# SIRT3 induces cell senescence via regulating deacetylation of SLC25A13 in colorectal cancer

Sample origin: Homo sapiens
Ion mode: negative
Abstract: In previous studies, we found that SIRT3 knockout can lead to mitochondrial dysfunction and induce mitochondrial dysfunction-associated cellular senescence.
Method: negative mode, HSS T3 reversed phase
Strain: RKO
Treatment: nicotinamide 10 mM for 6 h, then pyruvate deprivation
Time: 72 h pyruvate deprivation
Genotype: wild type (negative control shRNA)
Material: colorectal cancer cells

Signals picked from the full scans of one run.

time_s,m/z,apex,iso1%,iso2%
524,215.867,4.8e5,-,-
524,214.878,4.7e5,-,-
524,160.840,4.5e5,-,-
524,260.113,4.5e5,-,-
524,225.896,4.3e5,-,-
524,201.800,3.8e5,-,-
524,190.049,3.5e5,-,-
524,335.160,3.4e5,-,-
524,255.821,3.1e5,-,-
524,217.864,3.0e5,-,-
524,257.818,2.8e5,-,-
524,252.915,2.7e5,-,-
524,122.892,2.5e5,-,-
524,189.039,2.3e5,-,-
524,248.921,2.1e5,-,-
524,209.832,1.9e5,-,-
524,193.814,1.9e5,-,-
524,141.866,1.8e5,-,-
524,157.861,1.8e5,-,-
524,226.823,1.6e5,-,-
525,347.090,1.1e6,-,-
525,468.143,3.9e5,-,-
525,171.010,3.5e5,-,-
525,364.150,2.7e5,-,-
526,375.085,1.2e6,14,-
526,152.033,2.3e5,-,-
527,545.190,2.6e5,-,-
528,315.191,2.5e5,-,-
528,549.164,2.2e5,-,-
528,247.117,2.2e5,-,-
528,301.158,2.0e5,-,-
529,178.049,8.8e5,-,-
529,514.323,7.6e5,-,-
529,327.856,7.5e5,-,-
529,497.333,5.7e5,-,-
529,233.005,4.6e5,-,-
529,312.071,4.2e5,-,-
529,610.416,3.2e5,-,-
529,291.880,3.0e5,-,-
529,627.406,2.6e5,-,-
529,422.192,2.5e5,-,-
529,353.026,2.4e5,-,-
529,135.018,2.1e5,-,-
529,329.854,2.0e5,-,-
529,305.946,1.6e5,-,-
530,128.016,1.5e6,-,-
530,249.996,8.4e5,10,-
530,325.860,7.7e5,-,-
530,289.883,4.7e5,-,-
530,172.006,4.2e5,-,-
530,321.108,4.0e5,-,-
530,309.940,3.3e5,-,-
530,264.943,3.2e5,-,-
530,631.936,2.0e5,-,-
530,334.845,2.0e5,-,-
530,332.848,1.6e5,-,-
531,169.990,9.6e5,-,-
531,126.000,8.0e5,9,-
531,240.050,4.8e5,-,-
531,154.060,2.8e5,-,-
531,367.132,2.1e5,-,-
531,662.155,1.8e5,-,-
531,239.076,1.7e5,-,-
532,182.044,1.0e6,-,-
532,166.060,4.6e5,-,-
532,150.065,4.2e5,-,-
532,284.076,3.1e5,-,-
532,120.018,2.4e5,-,-
532,104.024,2.2e5,-,-
532,90.008,2.2e5,-,-
532,162.029,2.0e5,-,-
532,228.050,2.0e5,-,-
534,261.069,3.6e5,-,-
534,548.145,3.5e5,29,-
534,257.059,3.1e5,-,-
534,275.103,2.3e5,-,-
534,154.049,2.1e5,-,-
534,215.091,2.0e5,-,-
535,317.080,7.4e5,-,-
535,139.049,3.3e5,-,-
535,110.042,2.3e5,-,-
535,160.050,2.1e5,-,-
535,348.858,1.6e5,-,-
536,122.034,1.4e6,-,-
536,136.050,1.3e6,-,-
536,349.175,5.1e5,-,-
536,121.039,4.6e5,-,-
536,119.023,3.7e5,-,-
536,276.086,3.2e5,-,-
536,178.060,3.0e5,-,-
536,331.132,2.9e5,-,-
536,194.056,2.3e5,-,-
536,146.034,2.1e5,-,-
536,303.101,1.9e5,-,-
537,243.898,5.1e5,-,-
537,358.197,2.2e5,-,-
537,544.315,2.0e5,-,-
538,207.835,5.2e5,-,-
538,380.156,3.2e5,-,-
538,178.976,2.5e5,-,-
538,260.077,2.4e5,-,-
538,245.894,2.3e5,-,-
538,474.109,1.6e5,-,-
539,259.021,5.0e5,-,-
539,479.159,1.7e5,-,-
539,207.917,1.6e5,-,-
540,209.044,2.4e5,-,-
541,434.195,2.3e5,-,-
542,260.053,8.0e5,-,-
542,130.085,3.7e5,-,-
542,352.907,3.5e5,-,-
542,354.904,3.0e5,-,-
542,559.206,2.4e5,-,-
542,230.102,2.2e5,-,-
542,277.043,2.0e5,-,-
542,255.061,1.8e5,-,-
542,241.898,1.6e5,-,-
544,470.158,1.4e6,21,-
544,513.153,3.3e5,26,-
544,463.131,2.5e5,-,-
545,131.069,1.0e6,-,-
545,226.107,3.0e5,-,-
545,181.013,1.5e5,-,-
546,253.071,5.1e5,-,-
546,217.107,2.2e5,-,-
546,432.179,2.2e5,-,-
547,315.173,5.9e5,-,-
547,184.096,2.9e5,-,-
547,421.135,2.2e5,-,-
548,190.927,1.2e6,-,-
548,179.033,7.6e5,-,-
548,374.174,5.2e5,-,-
548,460.174,3.3e5,20,-
548,437.169,3.2e5,-,-
548,189.076,2.8e5,-,-
548,146.937,2.8e5,-,-
548,375.129,2.4e5,-,-
548,394.142,1.6e5,-,-
548,313.128,1.6e5,-,-
549,135.043,3.6e5,-,-
549,143.069,3.2e5,-,-
549,183.065,3.0e5,-,-
549,359.133,1.7e5,-,-
550,261.133,4.6e5,-,-
550,271.066,3.9e5,-,-
550,218.048,1.9e5,-,-
551,438.132,4.6e5,-,-
551,118.028,3.6e5,-,-
553,480.143,2.6e5,-,-
553,284.076,1.8e5,-,-
553,200.128,1.6e5,-,-
554,148.050,9.4e5,-,-
554,108.018,7.2e5,-,-
554,383.160,4.1e5,-,-
554,175.061,4.0e5,-,-
554,575.273,3.9e5,-,-
555,185.080,1.5e6,-,-
555,350.117,4.7e5,-,-
555,370.106,4.1e5,-,-
555,254.066,2.9e5,-,-
555,229.133,2.8e5,-,-
555,141.090,2.6e5,-,-
555,375.098,2.1e5,-,-
556,129.054,1.8e6,5,-
556,452.148,4.6e5,-,-
556,244.064,4.6e5,-,-
556,458.104,4.5e5,-,-
556,603.268,3.0e5,33,-
556,218.081,2.3e5,-,-
557,263.149,3.8e5,-,-
557,166.049,2.4e5,-,-
557,175.096,1.8e5,-,-
558,628.300,4.9e5,36,-
558,245.138,3.2e5,-,-
559,408.122,1.7e6,19,-
559,212.091,4.7e5,-,-
559,245.092,3.8e5,-,-
559,275.103,2.6e5,-,-
559,686.305,2.3e5,-,-
559,276.087,2.0e5,-,-
560,446.195,5.2e5,26,-
560,297.133,4.9e5,-,-
560,359.133,2.9e5,-,-
560,671.306,2.5e5,-,-
560,302.142,2.2e5,-,-
560,409.106,2.2e5,-,-
561,127.075,1.8e6,-,-
561,343.204,1.1e6,17,-
561,179.033,8.2e5,-,-
561,165.054,5.3e5,-,-
561,333.090,4.6e5,-,-
561,255.113,3.4e5,-,-
562,425.137,4.3e5,-,-
562,174.054,3.7e5,-,-
562,135.043,3.6e5,-,-
562,241.107,2.1e5,-,-
563,400.189,1.2e6,21,-
563,207.065,2.3e5,-,-
563,578.158,1.6e5,-,-
564,116.927,2.0e6,-,-
